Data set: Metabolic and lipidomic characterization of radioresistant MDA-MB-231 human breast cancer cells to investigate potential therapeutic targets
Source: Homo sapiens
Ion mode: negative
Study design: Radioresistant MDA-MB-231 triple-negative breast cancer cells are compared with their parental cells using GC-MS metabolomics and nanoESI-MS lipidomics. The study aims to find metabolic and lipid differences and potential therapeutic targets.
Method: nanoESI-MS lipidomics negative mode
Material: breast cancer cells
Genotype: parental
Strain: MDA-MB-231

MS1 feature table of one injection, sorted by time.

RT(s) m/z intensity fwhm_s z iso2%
19 612.0 4.7e3 5 - -
19 593.2 3.8e3 13 - -
19 552.2 3.7e3 7 - -
19 762.3 2.6e3 7 - -
19 606.6 2.3e3 2 - -
19 1087.1 2.1e3 1 - -
19 539.1 5.3e3 9 1 -
19 810.3 3.7e3 7 1 -
19 884.6 2.4e3 9 - -
19 790.4 5.0e3 2 - -
19 606.9 3.8e3 23 - -
19 819.6 3.8e3 1 1 -
19 1066.7 3.0e3 6 - -
19 642.2 2.3e3 3 - -
19 558.4 4.2e3 11 - -
19 534.4 4.1e3 1 - -
19 883.7 2.5e3 3 - -
19 1059.9 2.3e3 1 - -
20 567.1 5.0e3 9 - -
20 588.2 4.3e3 6 - -
20 577.7 4.3e3 6 - -
20 836.5 3.7e3 5 - -
20 511.4 3.3e3 3 - -
20 722.6 2.9e3 1 - -
20 889.7 2.9e3 7 - -
20 1041.6 2.7e3 6 - -
20 633.1 2.7e3 7 - -
20 533.8 2.7e3 4 - -
20 533.0 2.3e3 10 - -
20 745.6 2.1e3 3 - -
20 1066.4 3.5e3 9 - -
20 578.6 3.3e3 2 - -
20 806.0 3.0e3 7 - -
20 534.1 2.9e3 5 - -
20 774.5 2.8e3 6 - -
20 635.2 2.3e3 2 - -
20 858.4 2.2e3 2 - -
20 1090.5 2.2e3 5 - -
20 832.6 3.0e3 15 - -
20 833.8 3.0e3 5 - -
20 766.5 2.7e3 6 - -
20 1039.5 2.7e3 5 - -
20 838.5 2.3e3 8 - -
20 625.5 2.2e3 6 - -
20 630.4 2.2e3 3 - -
20 1086.7 2.2e3 4 - -
20 631.1 2.2e3 3 - -
20 861.6 3.6e3 2 - -
20 591.2 3.3e3 10 - -
20 634.1 2.6e3 10 - -
20 864.9 2.4e3 1 - -
20 1012.7 2.3e3 10 - -
20 577.8 4.4e3 1 - -
20 580.1 4.1e3 3 - -
20 509.3 3.9e3 1 - -
20 844.4 2.6e3 7 - -
20 605.9 2.6e3 3 - -
20 861.6 4.3e3 3 - -
20 626.2 3.1e3 12 1 -
20 746.6 2.4e3 7 - -
20 1061.1 2.3e3 4 - -
20 790.4 5.1e3 4 1 -
20 607.9 4.5e3 4 - -
20 595.9 3.7e3 3 - -
20 1041.7 3.2e3 2 - -
20 551.1 3.1e3 8 - -
20 548.9 2.6e3 5 - -
20 773.7 2.3e3 2 - -
20 821.6 2.3e3 4 - -
20 1043.5 2.1e3 1 - -
20 638.1 2.1e3 10 - -
20 578.3 4.9e3 1 - -
20 718.6 4.7e3 3 - -
20 567.2 4.4e3 7 - -
20 539.3 4.3e3 1 - -
20 580.3 3.7e3 5 - -
20 510.0 3.0e3 3 - -
20 600.0 3.0e3 12 - -
20 1067.5 2.8e3 5 - -
20 1067.5 2.6e3 6 - -
20 792.4 2.5e3 7 1 -
20 634.3 2.3e3 2 - -
20 642.2 2.1e3 2 - -
21 597.1 4.0e3 10 - -
21 761.7 3.6e3 2 - -
21 597.2 3.3e3 10 - -
21 1014.6 3.1e3 4 - -
21 622.3 2.4e3 7 - -
21 592.7 2.4e3 5 - -
21 816.4 2.3e3 4 - -
21 865.6 2.2e3 8 1 -
21 864.1 2.1e3 1 - -
21 654.3 2.1e3 1 - -
21 611.0 4.9e3 6 - -
21 611.3 4.4e3 3 - -
21 576.0 3.8e3 10 - -
21 810.9 3.0e3 5 - -
21 883.6 2.6e3 3 - -
21 484.2 2.1e3 4 - -
21 766.8 2.1e3 1 - -
21 608.5 5.1e3 2 - -
21 830.4 2.5e3 9 - -
21 807.8 5.2e3 7 1 -
21 818.4 5.1e3 4 - -
21 606.2 3.1e3 6 - -
21 533.6 3.1e3 9 - -
21 1040.4 2.8e3 5 - -
21 862.6 2.7e3 5 - -
21 644.0 2.4e3 7 1 -
21 609.2 5.4e3 6 - -
21 886.5 4.9e3 4 - -
21 577.1 3.1e3 6 - -
21 534.2 3.1e3 4 - -
21 640.1 2.9e3 6 - -
21 1063.7 2.3e3 6 - -
21 721.6 2.2e3 4 - -
21 566.8 4.6e3 3 - -
21 569.2 3.6e3 10 1 -
21 618.9 2.7e3 3 - -
21 888.6 4.7e3 13 - -
21 819.3 3.1e3 9 - -
21 862.5 2.9e3 3 - -
21 599.8 2.8e3 5 - -
21 806.6 2.7e3 7 - -
21 589.7 3.4e3 5 - -
21 589.4 3.2e3 4 - -
21 569.4 2.7e3 1 1 -
21 550.7 2.6e3 2 - -
21 508.6 2.5e3 1 - -
21 792.4 2.4e3 7 - -
22 560.3 4.2e3 3 - -
22 888.8 3.0e3 3 - -
22 550.1 4.0e3 5 - -
22 618.1 3.1e3 6 - -
22 833.3 3.1e3 6 - -
22 837.7 2.5e3 2 - -
22 620.0 2.3e3 8 - -
22 626.1 2.2e3 2 - -
22 507.0 2.1e3 6 - -
22 558.6 4.8e3 8 - -
22 592.2 4.6e3 8 - -
22 861.5 4.5e3 5 - -
22 810.4 3.5e3 10 - -
22 814.2 2.7e3 2 - -
22 598.5 2.3e3 3 - -
22 509.3 4.7e3 1 - -
22 790.1 3.6e3 2 - -
22 591.9 3.4e3 2 - -
22 1038.3 3.0e3 6 - -
22 640.0 2.7e3 5 - -
22 599.1 2.6e3 11 - -
22 512.1 2.6e3 13 - -
22 764.4 2.5e3 7 - -
22 1041.2 2.1e3 4 - -
22 509.0 5.1e3 5 - -
22 598.1 3.6e3 11 - -
22 617.2 3.5e3 1 - -
22 534.4 3.5e3 2 - -
22 579.1 2.9e3 10 - -
22 844.4 2.4e3 4 - -
22 557.1 4.7e3 16 - -
22 592.4 4.1e3 3 - -
22 861.7 3.7e3 1 - -
22 775.6 2.9e3 5 - -
22 592.9 2.8e3 7 - -
22 837.5 2.5e3 9 - -
22 748.5 5.5e3 6 - -
22 608.8 5.2e3 4 - -
22 630.1 3.0e3 7 - -
22 1063.9 2.6e3 12 - -
23 583.5 4.8e3 3 - -
23 818.0 3.1e3 2 - -
23 883.5 3.0e3 5 - -
23 635.4 2.5e3 4 - -
23 511.1 4.8e3 6 - -
23 759.2 4.6e3 12 - -
23 590.1 4.6e3 12 - -
23 613.3 4.0e3 8 - -
23 595.8 3.8e3 1 - -
23 1062.6 3.6e3 1 - -
23 820.5 2.7e3 7 1 -
23 805.8 2.5e3 4 - -
23 1040.0 2.3e3 2 - -
23 1012.5 2.1e3 6 - -
23 718.7 5.5e3 1 1 -
23 578.4 4.3e3 3 - -
23 538.6 4.2e3 4 - -
23 607.4 4.0e3 3 - -
23 632.9 3.2e3 7 - -
23 566.8 3.2e3 2 - -
23 622.1 2.7e3 1 - -
23 1065.9 2.7e3 3 - -
23 791.3 2.2e3 4 - -
23 589.9 3.8e3 3 - -
23 836.6 3.2e3 2 - -
23 557.4 2.9e3 8 - -
23 613.5 2.5e3 3 - -
23 810.7 2.5e3 2 - -
23 617.7 2.4e3 1 - -
23 804.6 2.2e3 3 - -
23 1013.9 2.2e3 18 - -
23 539.1 5.0e3 5 - -
23 748.7 3.6e3 2 - -
23 600.1 3.2e3 12 - -
23 834.3 3.1e3 9 - -
23 750.6 2.7e3 3 - -
23 819.7 2.7e3 1 - -
23 590.4 4.0e3 1 1 -
23 552.2 3.5e3 5 1 -
23 776.5 3.4e3 5 - -
23 810.3 2.5e3 1 1 -
23 824.5 2.1e3 1 - -
23 835.6 5.3e3 6 - -
23 836.1 3.3e3 2 - -
23 557.9 3.2e3 9 - -
23 588.8 3.1e3 7 - -
23 511.4 3.1e3 2 - -
23 783.6 2.6e3 3 - -
23 816.4 2.4e3 5 1 -
23 1039.7 2.3e3 6 - -
23 638.4 2.2e3 3 - -
23 595.9 4.6e3 2 - -
23 534.4 3.9e3 3 - -
23 864.6 3.5e3 3 - -
23 533.2 2.9e3 6 - -
24 560.6 5.1e3 4 - -
24 818.5 4.6e3 4 - -
24 1068.0 2.1e3 3 - -
24 580.1 3.8e3 6 - -
24 617.0 3.6e3 5 - -
24 632.8 3.2e3 16 - -
24 844.4 2.9e3 3 - -
24 913.6 2.2e3 2 - -
24 784.1 4.3e3 30 - -
24 784.4 3.8e3 6 - -
24 832.9 2.4e3 7 - -
24 1036.4 2.4e3 2 1 -
24 777.6 2.3e3 4 - -
24 791.5 2.2e3 1 - -
24 507.1 2.1e3 19 - -
24 808.6 5.2e3 5 - -
24 806.5 4.0e3 13 - -
24 568.9 2.5e3 2 - -
24 642.1 2.4e3 5 - -
24 648.2 2.4e3 16 - -
24 812.1 2.3e3 3 - -
24 1037.3 2.2e3 11 - -
24 773.6 2.2e3 4 - -
24 508.3 2.1e3 5 - -
24 607.0 4.4e3 15 - -
24 510.5 2.6e3 2 - -
24 1068.3 2.3e3 4 - -
24 845.4 2.1e3 5 - -
24 619.1 2.1e3 4 - -
24 762.1 2.7e3 7 - -
24 863.6 5.4e3 3 - -
24 834.6 4.3e3 8 - -
24 606.3 3.1e3 4 - -
24 719.4 2.5e3 2 - -
24 871.6 2.4e3 8 - -
24 749.8 2.4e3 1 - -
24 1062.9 2.2e3 14 - -
24 610.8 5.3e3 7 - -
24 784.9 5.0e3 5 - -
24 614.1 3.4e3 11 - -
24 775.6 2.8e3 8 - -
24 1042.5 2.5e3 8 - -
24 619.1 2.3e3 9 - -
24 634.1 2.3e3 7 - -
25 611.7 4.1e3 4 - -
25 888.8 3.6e3 1 - -
25 583.5 3.4e3 1 - -
25 805.5 3.2e3 5 - -
25 540.4 2.8e3 2 - -
25 813.6 2.3e3 3 - -
25 857.5 2.2e3 7 - -
25 836.4 4.9e3 3 1 -
25 510.3 3.2e3 9 - -
25 640.0 3.2e3 5 - -
25 551.1 3.2e3 9 - -
25 746.5 3.0e3 5 - -
25 762.3 2.8e3 7 - -
25 1066.8 2.8e3 14 - -
25 1039.3 2.6e3 12 - -
25 1061.7 2.6e3 13 - -
25 1083.4 2.2e3 1 - -
25 622.8 2.2e3 4 - -
25 568.4 5.6e3 1 - -
25 538.1 4.9e3 17 - -
25 718.5 3.9e3 1 - -
25 620.2 2.3e3 7 - -
25 745.7 2.1e3 5 - -
25 559.1 5.2e3 8 - -
25 509.5 3.2e3 2 - -
25 632.1 3.0e3 8 - -
25 1063.4 2.5e3 6 - -
25 598.3 2.5e3 5 - -
25 1060.5 2.3e3 6 1 -
25 616.5 4.3e3 1 - -
25 576.1 3.8e3 10 - -
25 510.0 2.9e3 6 - -
25 1040.8 2.9e3 6 - -
25 884.7 2.6e3 2 - -
25 508.2 2.4e3 10 - -
25 1014.8 2.4e3 6 - -
25 840.6 2.4e3 2 - -
25 1066.3 2.3e3 3 - -
25 888.2 2.2e3 2 - -
25 601.0 2.1e3 7 - -
25 591.2 3.2e3 8 - -
25 512.1 2.4e3 9 - -
25 838.7 2.2e3 4 1 -
25 783.3 2.2e3 4 - -
25 761.4 5.2e3 4 - -
25 560.0 4.3e3 11 - -
25 609.6 3.2e3 2 - -
25 588.9 3.2e3 13 - -
25 859.6 3.0e3 4 - -
25 774.5 2.9e3 5 - -
25 552.0 2.7e3 1 - -
25 766.6 2.6e3 5 1 -
25 1062.4 2.4e3 8 - -
25 909.5 2.1e3 2 - -
25 818.6 3.3e3 1 - -
25 812.4 3.0e3 9 - -
25 621.9 2.6e3 8 - -
25 1012.4 2.5e3 3 - -
26 508.7 4.1e3 2 - -
26 805.5 3.3e3 5 - -
26 556.9 3.3e3 6 - -
26 883.6 3.2e3 5 - -
26 1041.4 3.1e3 3 - -
26 791.5 3.0e3 2 - -
26 1040.0 2.8e3 6 - -
26 1067.7 2.6e3 4 - -
26 1069.8 2.2e3 6 1 -
26 833.6 3.1e3 6 - -
26 600.2 3.0e3 6 - -
26 634.7 2.4e3 19 - -
26 911.6 2.3e3 6 - -
26 641.3 2.1e3 4 - -
26 580.2 4.4e3 13 1 -
26 809.1 4.2e3 10 - -
26 591.4 3.1e3 3 - -
26 624.2 2.7e3 12 - -
26 575.3 2.3e3 2 - -
26 748.5 4.5e3 4 1 -
26 607.7 3.9e3 3 - -
26 776.5 2.8e3 5 1 -
26 1040.4 2.7e3 9 - -
26 864.3 2.5e3 3 - -
26 913.7 2.2e3 2 - -
26 620.9 2.1e3 5 - -
26 773.5 2.1e3 7 - -
26 613.0 3.7e3 10 - -
26 540.3 3.2e3 2 - -
26 806.3 2.9e3 3 - -
26 722.5 2.7e3 4 - -
26 630.3 2.5e3 5 - -
26 622.1 2.4e3 12 - -
26 630.2 2.3e3 6 - -
26 844.5 2.3e3 4 - -
26 628.1 2.2e3 6 - -
26 1014.1 2.2e3 6 - -
26 1030.5 2.1e3 3 - -
26 808.4 5.4e3 11 - -
26 818.4 5.1e3 3 - -
26 566.6 4.9e3 3 - -
26 511.1 4.6e3 9 - -
26 758.3 4.4e3 8 - -
26 588.2 3.7e3 4 - -
26 597.2 3.4e3 8 - -
26 617.7 3.4e3 9 - -
26 716.5 2.7e3 9 - -
26 1037.0 2.5e3 2 - -
26 649.0 2.3e3 6 1 -
26 639.1 2.3e3 7 - -
26 1036.5 2.2e3 3 - -
26 637.1 2.2e3 9 - -
26 757.4 2.1e3 5 - -
26 610.5 5.4e3 2 - -
26 592.2 4.7e3 4 - -
26 641.9 2.9e3 14 - -
26 614.3 2.7e3 4 - -
26 862.4 2.4e3 4 - -
26 509.1 5.3e3 4 - -
26 632.0 2.8e3 10 - -
26 581.9 2.6e3 1 - -
26 811.4 2.5e3 8 - -
26 721.5 2.2e3 8 - -
26 764.5 2.1e3 7 - -
27 616.3 4.9e3 1 - -
27 578.3 4.8e3 1 - -
27 783.8 4.5e3 10 - -
27 819.5 4.1e3 4 - -
27 540.2 3.7e3 15 - -
27 833.6 3.4e3 2 - -
27 762.4 3.2e3 6 - -
27 626.1 3.1e3 10 - -
27 793.4 2.5e3 3 - -
